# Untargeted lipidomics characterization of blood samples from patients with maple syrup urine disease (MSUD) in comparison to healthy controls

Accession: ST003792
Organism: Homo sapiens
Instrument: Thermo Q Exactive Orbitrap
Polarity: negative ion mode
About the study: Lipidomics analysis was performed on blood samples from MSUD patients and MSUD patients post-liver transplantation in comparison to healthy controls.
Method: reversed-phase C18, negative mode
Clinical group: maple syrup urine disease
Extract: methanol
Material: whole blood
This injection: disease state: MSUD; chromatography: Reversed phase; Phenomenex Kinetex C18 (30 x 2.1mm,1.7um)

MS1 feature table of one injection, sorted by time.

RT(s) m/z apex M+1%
130 592.2994 3.3e4 -
130 287.9941 2.9e4 -
130 820.5166 2.8e4 -
130 666.3620 2.8e4 -
130 708.4084 2.8e4 -
130 203.0288 2.3e4 -
130 257.1392 2.2e4 -
130 282.2438 2.2e4 -
130 315.1813 2.2e4 -
130 311.2955 2.0e4 -
130 694.3944 1.9e4 -
130 189.0759 1.8e4 -
130 886.5450 1.7e4 -
131 424.3430 1.2e5 -
131 440.3742 8.9e4 -
131 670.3943 8.6e4 -
131 1075.6944 6.3e4 -
131 145.0493 5.4e4 -
131 731.3086 5.2e4 -
131 231.0869 4.8e4 -
131 259.1185 4.5e4 -
131 730.3078 4.0e4 -
131 301.1657 3.5e4 -
131 710.3891 3.2e4 -
131 418.3258 3.2e4 -
131 381.2469 2.9e4 -
131 518.3928 2.8e4 -
131 573.2892 2.7e4 -
131 383.3165 2.7e4 -
131 491.2392 2.4e4 -
131 1119.6317 2.0e4 -
131 271.1187 2.0e4 -
131 261.1342 1.8e4 -
131 131.0335 1.8e4 -
131 289.1291 1.7e4 -
131 684.4090 1.9e5 -
131 546.2811 1.6e5 -
131 729.3835 9.7e4 40
131 538.3146 7.9e4 -
131 437.2675 7.5e4 -
131 594.3410 5.5e4 -
131 638.3676 4.6e4 -
131 1051.5659 4.6e4 -
131 419.3167 4.5e4 -
131 325.2748 4.0e4 -
131 287.1136 1.8e4 -
131 217.0711 1.6e4 -
132 608.3206 1.8e5 27
132 947.6106 1.4e5 62
132 460.2833 1.0e5 -
132 905.5639 9.0e4 -
132 932.5142 2.9e4 -
132 637.3236 2.5e4 -
132 331.2645 2.3e4 -
132 349.2749 2.2e4 -
132 264.1606 2.2e4 -
132 301.1292 1.7e4 -
132 147.0286 1.7e4 -
132 259.0820 1.5e4 -
132 229.0714 1.3e4 -
132 534.2814 1.5e5 28
132 489.2774 1.4e5 30
132 652.3829 1.4e5 37
132 536.2995 9.5e4 -
132 443.3002 7.5e4 31
132 276.9183 5.1e4 -
132 1279.9958 4.7e4 -
132 668.3779 4.2e4 -
132 514.2442 3.2e4 -
132 550.2551 2.9e4 -
132 202.0288 2.6e4 -
132 698.3599 2.3e4 -
132 704.3783 2.0e4 -
132 285.2072 1.6e4 -
132 127.0387 1.4e4 -
133 130.0859 1.7e5 -
133 670.0375 1.1e5 -
133 393.3010 9.1e4 -
133 583.5128 7.1e4 -
133 390.2682 5.9e4 -
133 257.1758 5.4e4 -
133 568.3258 5.3e4 -
133 973.6269 5.2e4 -
133 836.4253 5.0e4 -
133 912.4883 3.2e4 -
133 692.3774 2.6e4 -
133 149.0595 2.4e4 -
133 243.0871 1.9e4 -
133 197.1175 1.8e4 -
133 566.3462 1.3e5 35
133 582.3413 1.2e5 28
133 662.3655 7.7e4 46
133 283.2434 5.5e4 -
133 774.5656 4.8e4 -
133 634.3724 4.2e4 -
133 520.3854 4.1e4 -
133 706.3939 3.7e4 -
133 999.6423 3.5e4 -
133 439.3428 2.6e4 -
133 369.3008 1.8e4 -
